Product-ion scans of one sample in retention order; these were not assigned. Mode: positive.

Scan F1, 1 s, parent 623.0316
peak_mz	int
268.9836	9
269.9351	10
291.9423	9
311.9410	11
329.9553	8
331.9514	15
351.9577	11
393.9708	20
413.9750	12
415.9713	15
416.9574	9
455.9872	20
475.9935	15
477.9856	38
540.0068	96
541.0109	16
558.0161	28
623.0324	100

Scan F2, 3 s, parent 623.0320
peak_mz	int
125.9882	15
289.9440	10
291.9384	11
331.9570	9
333.9524	10
391.9733	9
393.9708	16
413.9806	10
415.9719	12
455.9890	13
456.9833	11
475.9896	21
477.9938	30
478.9893	11
540.0061	77
541.0067	9
558.0206	41
623.0314	100

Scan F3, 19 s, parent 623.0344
peak_mz	int
125.9894	11
267.9418	11
274.9365	9
311.0496	8
331.9568	8
391.9749	9
393.9716	22
415.9664	13
455.9859	10
456.9880	8
457.9871	17
475.9862	10
477.9903	34
540.0065	73
540.0958	14
541.0146	15
558.0174	20
623.0331	100

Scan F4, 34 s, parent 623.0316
peak_mz	int
269.9382	10
289.9450	9
290.9296	10
329.9608	14
331.9548	14
351.9604	10
393.9723	35
395.9616	9
413.9748	17
415.9720	19
455.9859	15
475.9922	26
477.9886	40
540.0054	100
541.0084	16
558.0182	41
559.0146	11
623.0327	95

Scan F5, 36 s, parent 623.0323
peak_mz	int
186.9581	6
243.9417	8
247.9271	6
290.9215	6
309.9509	8
331.9544	14
351.9561	9
393.9676	13
411.9807	6
413.9748	6
415.9760	14
455.9871	26
475.9940	22
477.9883	29
540.0042	100
541.0103	11
558.0176	38
623.0321	78

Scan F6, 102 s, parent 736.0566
peak_mz	int
115.0376	13
150.0169	13
283.1025	9
412.7674	11
466.7154	11
534.9164	10
540.8497	10
548.7466	10
556.7710	10
614.8636	12
622.0266	12
642.7864	11
644.0134	100
645.0145	18
645.1573	11
647.0217	12
648.2004	9
656.6645	11

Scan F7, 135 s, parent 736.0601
peak_mz	int
115.0328	10
266.9119	9
367.9159	11
495.8121	8
502.7990	7
511.8027	7
565.9267	7
570.7700	7
571.9198	10
575.0712	6
588.0766	9
599.1625	7
608.8208	7
622.0366	8
626.7903	9
644.0058	100
644.1329	6
645.0142	25

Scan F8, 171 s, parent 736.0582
peak_mz	int
115.0356	15
130.9959	13
229.0621	13
291.0578	11
327.1156	12
396.1815	10
429.1995	11
508.9780	10
535.0914	10
547.4391	9
583.9864	10
589.2438	11
590.5474	9
615.2188	10
644.0133	100
644.0812	10
644.8597	12
645.0167	34

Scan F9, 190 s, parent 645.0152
peak_mz	int
106.0456	69
171.1115	77
216.9430	81
229.1631	100
230.1587	96
272.0844	73
327.1757	92
334.9604	81
342.1327	70
365.0089	79
368.1641	78
472.2382	96
473.2663	81
475.2619	77
528.2028	69
537.9372	97
552.3105	100
622.0245	71

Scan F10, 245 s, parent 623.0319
peak_mz	int
125.9866	9
245.9368	11
289.9422	11
331.9540	9
353.9531	11
393.9722	21
395.9661	9
413.9735	10
455.9852	27
457.9847	14
475.9912	13
476.9986	9
477.9880	39
478.9859	9
540.0079	100
541.0111	10
558.0171	36
623.0308	87

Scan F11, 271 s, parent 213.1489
peak_mz	int
78.0457	14
84.9553	11
94.0588	14
103.0516	13
117.0586	11
120.0432	19
121.0975	15
129.0646	14
130.0667	40
147.0323	11
158.0598	27
159.0676	100
160.0724	12
167.0558	12
172.0756	72
177.0438	12
185.0704	28
191.0621	11

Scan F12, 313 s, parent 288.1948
peak_mz	int
45.9900	16
112.9880	16
117.0566	14
130.0639	18
130.0853	15
158.0624	17
159.0665	93
160.0729	33
172.0742	38
172.1089	15
178.1991	15
184.0754	39
198.0908	37
210.0886	25
270.1849	100
271.1834	15
272.8064	15
286.1833	20

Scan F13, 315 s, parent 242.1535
peak_mz	int
63.0433	16
128.0482	14
130.0642	23
136.0979	14
142.0615	16
142.9086	15
158.0569	23
159.0670	100
162.0581	14
168.0956	15
172.0777	30
173.0778	14
183.0678	21
184.0752	64
185.0808	37
199.0955	24
200.1023	14
242.1502	17

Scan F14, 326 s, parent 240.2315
peak_mz	int
60.0260	6
80.9507	7
105.0713	6
130.0647	22
154.0699	6
158.0615	11
159.0667	69
160.0398	6
160.0725	17
162.0535	7
172.0748	42
173.0782	10
184.0744	100
185.0798	15
185.1326	6
186.0855	7
198.0911	6
200.1032	8

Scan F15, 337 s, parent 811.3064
peak_mz	int
86.9755	8
120.0785	8
224.9682	7
243.9951	7
341.0016	7
353.2638	7
369.1759	7
409.1605	8
423.2046	8
425.1364	100
426.1379	45
427.1354	15
431.9267	8
486.8026	7
524.3959	6
606.9448	6
609.8769	6
777.0387	9

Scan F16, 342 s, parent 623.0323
peak_mz	int
267.9368	18
290.9205	10
329.9610	10
331.9553	11
333.9550	9
352.9444	11
393.9751	28
413.9756	10
414.9570	9
415.9733	13
455.9891	21
475.9882	47
477.9886	45
478.9908	11
540.0047	100
541.0079	17
558.0170	45
623.0332	86

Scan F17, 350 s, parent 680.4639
peak_mz	int
98.9760	45
168.1754	38
201.1102	34
238.1216	43
251.1162	34
293.2154	38
296.8826	40
331.2018	45
430.0773	42
446.0446	33
480.9078	40
490.8982	36
547.0347	45
548.9752	50
560.0878	45
607.0616	36
663.0734	47
680.4587	100

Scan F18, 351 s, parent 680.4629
peak_mz	int
168.0286	24
233.2087	21
239.1043	18
246.9817	26
287.1206	21
330.1718	24
343.0895	18
384.6971	22
387.8734	19
393.2317	22
398.0040	22
417.0438	19
443.0315	19
493.8626	17
532.9558	17
622.0434	37
678.5084	27
680.4613	100

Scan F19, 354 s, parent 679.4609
peak_mz	int
286.6898	15
334.8806	14
355.2054	11
368.2788	10
382.1400	10
409.1656	15
414.1748	12
426.8395	12
442.8518	10
453.1938	16
455.2103	11
541.1004	10
559.2372	13
575.4154	10
585.7997	10
619.3683	11
622.0426	14
679.4582	100

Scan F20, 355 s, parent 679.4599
peak_mz	int
213.0171	14
222.9452	17
223.0906	14
257.1084	13
289.1383	18
319.8724	16
335.2261	16
337.2250	13
341.2004	16
342.2137	14
351.1655	18
360.2168	14
442.9896	15
485.5443	20
553.0864	14
589.0224	17
624.6826	13
679.4600	100

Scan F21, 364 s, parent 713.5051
peak_mz	int
67.9263	2
107.0962	3
130.0443	3
164.1422	3
213.1475	3
279.7246	2
280.2560	3
282.2773	30
283.0725	2
283.2779	4
297.2952	3
298.3159	3
299.3058	100
300.3080	27
301.3097	4
426.1082	3
437.1942	3
629.0469	2

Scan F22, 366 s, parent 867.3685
peak_mz	int
65.0462	4
80.9489	5
131.0141	4
156.9890	4
196.9233	4
254.1778	4
428.5038	4
433.0546	4
437.1908	10
452.8674	4
453.1667	100
454.1689	29
454.2494	5
455.1688	19
456.1666	4
486.2976	4
606.5521	4
625.0001	4

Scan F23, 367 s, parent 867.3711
peak_mz	int
99.1125	5
246.9877	4
397.0603	5
397.8251	5
415.2145	5
426.7116	5
437.1848	14
438.1922	7
452.1696	6
453.1679	100
453.2434	6
454.1698	15
455.1661	15
607.4973	4
620.4908	4
691.8228	4
776.9986	5
809.7346	4

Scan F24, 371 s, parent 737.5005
peak_mz	int
105.0265	9
142.9442	9
151.0047	8
184.0705	16
272.2057	8
323.3042	11
354.0185	9
437.1951	100
438.1959	44
441.2966	9
463.1155	9
467.0079	11
501.5120	11
553.3293	9
564.8164	10
643.8307	10
644.0065	11
737.5014	79

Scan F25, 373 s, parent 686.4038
peak_mz	int
156.9243	8
184.0794	6
270.1858	27
271.1843	6
272.1566	6
272.2014	100
272.2452	9
273.2020	37
274.2060	10
294.1830	14
375.0039	7
386.9617	10
437.1890	6
486.0262	8
544.0125	6
611.9695	6
647.3867	6
669.3075	6

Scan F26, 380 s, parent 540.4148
peak_mz	int
116.0115	9
124.1198	9
196.1070	9
240.0920	8
257.9442	9
271.9829	8
272.1977	100
272.2598	8
273.1974	26
308.2862	7
327.1016	10
333.1040	8
358.9127	9
369.0993	8
371.1682	9
373.1240	11
430.9933	9
434.2140	9

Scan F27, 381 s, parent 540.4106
peak_mz	int
95.0059	13
115.0755	13
152.0472	10
246.0578	8
247.0941	8
267.0778	13
271.0721	8
272.1008	10
272.2007	100
273.2083	14
284.9051	9
288.2803	8
289.1924	9
334.7785	9
371.1604	8
376.2945	10
388.9192	12
416.9299	8

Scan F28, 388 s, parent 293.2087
peak_mz	int
98.9701	9
124.9360	11
154.0662	22
156.0788	13
159.0681	17
167.0751	8
168.0801	11
170.0573	11
172.0697	9
184.0739	100
185.0791	22
186.0887	8
193.0319	11
196.0695	11
197.0880	15
207.0451	10
236.1013	8
277.2599	9

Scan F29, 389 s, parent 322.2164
peak_mz	int
77.0357	19
95.0834	15
109.0636	13
130.0624	14
145.0478	13
155.0324	14
159.0670	100
160.0362	17
160.0731	25
161.0902	13
162.0276	13
172.0740	46
177.0412	20
184.9731	13
213.1156	16
219.0267	14
237.2236	17
322.2208	25

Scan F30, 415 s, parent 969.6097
peak_mz	int
151.0169	10
207.1565	14
239.0948	14
270.1106	14
294.1248	11
296.2935	11
304.8262	12
608.0657	11
672.3857	14
673.3721	100
673.4686	11
674.3820	39
674.5884	11
675.3867	23
677.8812	11
780.4432	12
855.1712	11
967.0146	10

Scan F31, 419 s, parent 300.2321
peak_mz	int
83.0822	5
95.0505	5
130.0615	4
148.9185	5
150.0243	4
158.0657	4
159.0666	89
159.0966	5
160.0697	7
172.0745	44
173.0826	8
184.0753	31
185.0811	8
186.0894	20
187.0879	7
200.1303	5
298.2145	11
300.2315	100

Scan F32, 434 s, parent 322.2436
peak_mz	int
106.0599	9
121.0998	11
156.0779	9
159.0675	46
167.0688	8
171.0101	8
172.0737	100
173.0824	19
184.0708	29
185.0939	11
186.0901	19
196.0819	11
198.0918	14
199.1035	14
200.1079	8
210.0945	19
214.1239	9
256.1706	10

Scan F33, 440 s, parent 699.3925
peak_mz	int
99.0809	15
127.0177	15
149.0229	12
150.0268	15
154.1329	12
161.0474	15
164.9302	13
184.0733	100
197.0741	12
205.0847	17
325.3314	13
384.1630	14
406.9767	12
423.3023	14
435.1007	14
553.3281	21
605.3047	12
699.3984	38

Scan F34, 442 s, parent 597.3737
peak_mz	int
149.0156	4
149.1273	3
178.1672	3
215.1344	3
245.0548	4
252.2421	6
301.1417	26
302.1482	5
310.3092	4
319.1582	3
319.2245	100
320.2279	23
320.2742	4
321.2296	8
338.9743	3
403.1800	4
595.3813	18
595.5096	8

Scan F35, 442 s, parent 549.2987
peak_mz	int
119.0110	13
150.0220	10
189.9620	13
233.1115	16
238.1002	10
248.8440	13
265.1193	10
269.1382	10
271.1606	12
293.2325	11
300.1523	12
309.0195	11
319.2296	11
378.6543	10
379.1689	100
380.1751	34
381.1668	12
549.2983	17

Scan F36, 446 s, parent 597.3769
peak_mz	int
135.0771	9
140.0618	9
150.0293	9
183.9608	10
200.9806	9
219.0180	12
286.1749	10
301.1399	14
302.1428	10
309.0929	9
318.1930	11
319.2243	100
320.2291	22
343.1042	10
375.2080	9
580.2891	9
594.0215	9
595.3774	25

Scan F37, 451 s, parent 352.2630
peak_mz	int
124.9970	13
133.1021	13
144.0802	12
159.0666	50
159.0882	12
160.0770	12
167.0251	12
170.9971	12
172.0736	87
173.0792	32
184.0739	37
186.0896	16
214.1226	14
294.2750	12
295.1828	14
297.1361	13
338.3414	14
352.2634	100

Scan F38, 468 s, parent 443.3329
peak_mz	int
101.9789	8
103.0941	7
122.0665	9
135.0055	7
177.1709	7
205.1674	9
207.1053	8
213.0055	8
256.9905	8
266.9414	7
270.1762	7
283.2629	20
300.3004	9
340.3178	10
341.3220	12
405.6585	8
423.1756	8
443.3340	100

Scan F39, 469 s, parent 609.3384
peak_mz	int
114.0925	8
124.9983	6
139.0497	7
140.1115	6
164.9251	7
177.1308	8
208.0991	8
282.1517	7
310.0757	10
323.3303	7
331.2201	8
333.1874	6
343.2257	8
371.2639	7
386.9656	10
433.3155	8
575.3197	9
609.3380	100

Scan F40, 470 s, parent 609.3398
peak_mz	int
151.0928	10
184.0700	12
210.1258	10
261.0665	10
264.1945	10
271.1117	10
279.1634	10
280.8432	10
314.0404	12
321.2379	18
343.2185	10
356.0714	11
369.3477	13
425.3860	10
473.1629	11
503.2502	11
607.3375	12
609.3392	100

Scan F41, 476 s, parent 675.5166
peak_mz	int
95.0816	20
98.1000	14
223.1235	14
226.9824	15
233.2210	15
282.2843	19
286.9390	16
315.0982	18
321.2390	100
322.2453	23
365.1385	14
375.1660	15
377.2651	80
378.2644	20
393.3622	17
427.2628	16
638.4308	16
673.3719	14

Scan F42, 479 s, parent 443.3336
peak_mz	int
97.0749	13
104.1058	8
107.0943	9
115.9623	10
142.9381	11
161.0651	9
163.0184	8
163.1430	8
227.2039	7
239.2458	11
281.0830	8
288.1928	8
299.0170	10
360.0962	8
407.3661	9
433.8952	10
441.3011	9
443.3347	100

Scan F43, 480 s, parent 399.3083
peak_mz	int
86.0566	15
109.0990	14
113.1074	13
133.0630	10
141.0872	9
166.8815	14
174.9424	13
178.1037	12
189.1221	10
198.9625	11
199.0719	11
218.8829	11
227.1681	9
244.9929	12
264.2852	9
264.3142	11
339.2383	9
399.3058	100

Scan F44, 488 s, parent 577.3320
peak_mz	int
80.9490	10
101.0896	12
104.9900	9
118.0934	12
172.0907	11
190.9223	8
215.1008	8
216.0832	9
360.9644	9
379.1705	100
381.1782	10
407.1378	10
407.2004	30
408.4261	9
434.1976	9
461.3808	11
517.3725	12
577.3280	27

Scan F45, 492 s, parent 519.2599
peak_mz	int
139.0123	6
157.0141	8
187.1507	8
203.0517	7
217.2156	9
238.0145	7
241.0572	6
252.0498	13
259.9212	7
307.1182	7
363.1794	7
421.2317	6
434.3799	8
437.2308	7
452.0182	7
479.0836	9
516.3406	7
519.2601	100

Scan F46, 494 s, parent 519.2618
peak_mz	int
118.0868	8
163.0693	7
172.0489	9
181.0765	7
252.0497	8
259.1524	8
260.1614	10
309.1138	7
363.1646	10
364.1716	16
377.0392	8
415.1744	9
419.2300	8
420.2283	7
448.3947	8
506.4030	8
513.5766	8
519.2595	100

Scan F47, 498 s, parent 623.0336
peak_mz	int
182.1079	10
248.9791	12
264.2690	11
309.9593	13
331.9513	17
351.9632	11
353.2663	14
393.9698	12
413.9783	14
414.9561	12
455.9876	25
457.9827	11
475.9977	27
477.9861	31
540.0046	62
541.0049	20
558.0203	31
623.0340	100

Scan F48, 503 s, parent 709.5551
peak_mz	int
63.9193	8
183.0615	9
184.0745	11
353.2648	100
354.2719	28
354.3311	7
376.2284	88
377.2300	34
378.2256	10
378.3269	8
379.2799	100
379.3329	15
380.2850	18
381.2837	13
408.1210	7
415.3410	7
519.2599	10
536.2288	7

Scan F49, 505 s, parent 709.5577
peak_mz	int
139.1459	4
184.0716	8
186.0834	3
196.1433	4
333.2442	3
334.2480	3
351.2497	3
353.2657	90
354.2681	25
355.2686	7
376.2307	4
377.2246	7
377.3058	3
378.2318	3
378.2960	4
379.2825	100
380.2862	18
381.2898	7

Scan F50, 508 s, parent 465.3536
peak_mz	int
81.0671	16
103.0921	14
123.0679	11
142.1280	11
148.0322	13
177.0523	11
199.0493	12
210.9709	15
212.0609	11
283.8694	12
311.2955	60
312.3052	15
319.2188	12
328.3224	30
337.1873	12
353.2253	24
368.3535	100
465.3522	76

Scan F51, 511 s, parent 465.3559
peak_mz	int
84.0801	14
85.0637	16
102.0895	14
110.0919	12
123.1165	12
128.1069	12
145.0484	14
195.1203	10
212.1479	15
225.0340	10
288.0480	11
311.2930	70
312.3009	12
328.3257	13
353.2341	10
368.3502	100
369.3544	16
465.3555	26

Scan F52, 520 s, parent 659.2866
peak_mz	int
135.0819	12
137.1251	13
208.1080	13
250.0908	16
266.2797	15
271.1938	12
291.1975	9
387.9836	10
417.2148	12
437.1813	10
495.2747	22
497.0136	10
513.2981	11
514.4427	10
521.4600	18
583.2426	13
646.2299	10
659.2858	100

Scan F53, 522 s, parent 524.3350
peak_mz	int
110.1044	8
122.0711	10
137.1297	10
165.0556	8
168.0314	8
203.0944	9
247.1290	7
288.1957	100
289.2009	23
316.1473	9
325.2173	10
330.1795	8
339.2311	7
389.2650	11
405.2950	8
418.9057	8
481.3012	8
524.3372	9

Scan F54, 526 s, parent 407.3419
peak_mz	int
98.9880	10
133.0953	9
135.1142	10
142.9801	9
182.0887	9
184.0716	14
192.1466	10
209.1012	8
237.1352	9
252.0309	9
264.2756	8
287.2387	7
293.1988	8
307.1914	7
336.1843	7
387.1693	7
392.1920	7
407.3414	100

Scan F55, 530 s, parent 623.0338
peak_mz	int
183.0066	10
270.9808	11
282.2766	16
283.2629	10
287.9567	10
290.3127	10
291.9352	11
331.9587	12
393.9720	13
413.9774	18
455.9890	21
476.0045	12
477.9864	20
519.9984	10
540.0060	68
541.0111	25
558.0218	21
623.0356	100

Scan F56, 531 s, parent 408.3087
peak_mz	int
80.0483	44
86.0989	37
108.0418	46
119.8540	39
121.0999	34
124.9984	35
126.0005	32
162.9121	44
175.1053	33
182.0824	46
184.0698	100
195.0923	70
210.1316	34
245.2231	37
264.2683	69
266.1659	34
267.1755	31
291.1159	32

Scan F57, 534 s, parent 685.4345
peak_mz	int
95.0835	6
120.9664	5
184.0724	10
202.1010	5
225.1559	5
246.8818	5
281.9969	5
283.9028	6
285.8152	6
353.2672	6
370.3491	5
379.2657	7
435.2625	5
456.9803	5
553.3436	7
579.3510	6
682.3662	6
685.4332	100

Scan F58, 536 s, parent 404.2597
peak_mz	int
105.0631	6
117.0457	5
146.0986	6
158.9878	6
168.1160	6
177.1734	5
178.1379	5
185.0136	4
195.0848	7
265.2712	5
283.2598	11
284.2677	4
288.0912	7
312.2459	4
312.2916	6
338.0012	5
376.1670	5
404.2578	100

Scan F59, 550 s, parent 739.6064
peak_mz	int
109.1040	3
164.0064	4
184.0730	16
185.0752	3
305.1807	3
357.1900	3
381.2975	100
382.3000	22
383.3037	5
385.2287	5
433.2246	3
552.5117	3
558.5369	3
559.4804	3
601.5283	5
602.5212	3
682.4748	4
683.4888	5

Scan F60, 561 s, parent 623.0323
peak_mz	int
227.1828	11
253.2724	13
264.2715	11
331.9506	23
353.9574	12
393.9720	31
395.9602	14
415.9708	19
435.2376	11
455.9897	16
458.0017	14
475.9890	28
477.9951	34
540.0045	100
541.0018	20
558.0191	20
620.8133	13
623.0327	81

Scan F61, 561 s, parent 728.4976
peak_mz	int
87.0385	19
157.1037	13
175.1315	14
184.0710	71
186.1220	30
203.1252	14
215.1432	16
233.1789	20
244.1612	16
273.1826	16
292.2360	14
296.2425	14
589.5671	18
591.5342	39
685.4341	100
686.4342	43
725.5150	22
726.5214	27

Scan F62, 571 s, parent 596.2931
peak_mz	int
87.0403	11
146.0651	12
223.0906	12
236.9483	10
279.9543	11
309.3224	10
310.3086	35
311.3081	16
312.3411	9
327.3346	12
338.3378	11
362.1435	9
400.7728	10
411.3839	9
433.3611	9
447.2548	10
593.6019	9
596.2916	100

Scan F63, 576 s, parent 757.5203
peak_mz	int
117.0895	12
124.9960	7
166.0835	7
175.1312	7
184.0709	100
186.1223	24
231.1579	8
233.1772	9
235.1798	7
247.1222	8
252.1474	7
273.1708	8
273.1938	7
291.2173	10
340.2197	8
357.3325	8
754.5788	9
757.5264	10

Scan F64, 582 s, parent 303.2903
peak_mz	int
92.0531	12
93.0456	10
158.0570	14
158.1020	14
165.1602	12
165.9838	9
174.0521	9
175.0626	100
176.0641	12
178.0506	12
188.0698	40
189.0668	11
200.0730	10
202.0891	11
214.0898	12
223.0937	11
284.1743	9
286.2120	11

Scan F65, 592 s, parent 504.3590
peak_mz	int
87.0440	12
96.0512	13
215.0819	14
235.0502	18
236.0533	15
252.2737	12
265.3297	16
291.1164	57
292.1148	52
347.1758	100
348.1883	38
349.1907	14
403.2388	29
404.2438	20
457.2772	16
465.3427	15
468.9689	13
502.5097	17

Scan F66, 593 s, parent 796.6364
peak_mz	int
184.0753	4
235.0535	5
291.1156	10
338.3395	15
339.3391	4
347.1774	98
348.1798	29
349.1872	5
403.2396	100
404.2411	31
405.2443	3
459.3011	70
460.3059	18
460.3667	3
461.3099	5
462.3099	3
793.4699	4
793.4902	3

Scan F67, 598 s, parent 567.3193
peak_mz	int
79.9257	15
205.2302	13
264.2650	33
282.2783	60
283.2817	20
299.3055	21
300.3026	21
307.2681	14
309.3290	19
310.3103	100
311.3143	37
327.3411	21
354.8423	15
425.4005	22
426.3963	16
497.2821	13
564.4374	14
567.3228	85

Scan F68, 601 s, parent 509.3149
peak_mz	int
58.0026	14
135.0679	14
135.1187	12
143.0845	11
157.0837	15
192.2015	14
198.0884	12
265.0869	14
265.1808	12
265.2487	11
283.2681	14
287.1744	11
299.3126	11
367.3369	11
465.3471	12
489.3590	11
506.3599	30
509.3134	100

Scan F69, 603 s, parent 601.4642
peak_mz	int
78.9652	10
111.1182	11
125.1317	12
140.1065	12
151.0928	13
178.9987	11
265.1873	12
266.1042	12
266.9999	10
274.2529	13
285.8152	12
432.2321	11
435.3496	12
438.2079	12
537.3059	11
552.3714	11
584.4818	12
601.4641	100

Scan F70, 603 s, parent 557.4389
peak_mz	int
166.0811	11
173.0045	10
177.1286	12
180.0801	11
253.2724	9
281.0496	9
282.2740	11
283.2458	11
293.2087	10
303.0418	9
312.1725	11
349.1880	13
379.2231	9
409.2096	10
457.2753	10
505.4284	9
507.0967	15
557.4401	100

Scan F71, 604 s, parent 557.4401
peak_mz	int
89.0587	8
118.9721	11
123.0436	13
167.8097	9
173.0569	8
221.1148	10
249.1547	9
265.2690	12
283.2669	8
299.2543	11
311.2987	10
327.1053	9
363.1755	9
398.3413	10
411.2712	9
536.4955	9
554.3918	9
557.4363	100

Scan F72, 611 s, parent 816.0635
peak_mz	int
74.0674	14
117.0888	29
157.1215	12
184.0723	100
185.0781	25
186.1221	15
196.2184	12
200.1261	14
215.1462	17
233.1752	28
316.7056	13
371.2438	23
390.2692	15
634.6156	30
673.6500	12
796.6682	15
797.6531	22
813.6863	17

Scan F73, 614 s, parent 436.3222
peak_mz	int
91.0489	8
150.0271	10
155.1442	8
157.0890	10
171.2184	9
179.0016	8
194.9926	8
202.0560	10
216.9777	9
270.3171	8
345.1587	9
365.2260	9
378.2334	8
380.2541	22
381.2781	8
421.3022	11
429.9462	8
436.3221	100

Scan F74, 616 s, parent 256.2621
peak_mz	int
59.0444	9
104.0469	8
116.0479	9
123.1186	7
130.0626	8
131.0734	8
133.0563	10
146.0591	20
147.0682	22
170.0601	9
174.0494	8
175.0614	33
186.0530	100
187.0584	8
188.0792	8
202.0840	16
210.1171	8
215.1287	8

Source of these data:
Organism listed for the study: Homo sapiens
Instrument: maXis
Preparation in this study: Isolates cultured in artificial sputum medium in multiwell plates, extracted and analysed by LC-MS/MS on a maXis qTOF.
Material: culture
Medium: artificial sputum medium
Title: CF Strains ASM Media
Repository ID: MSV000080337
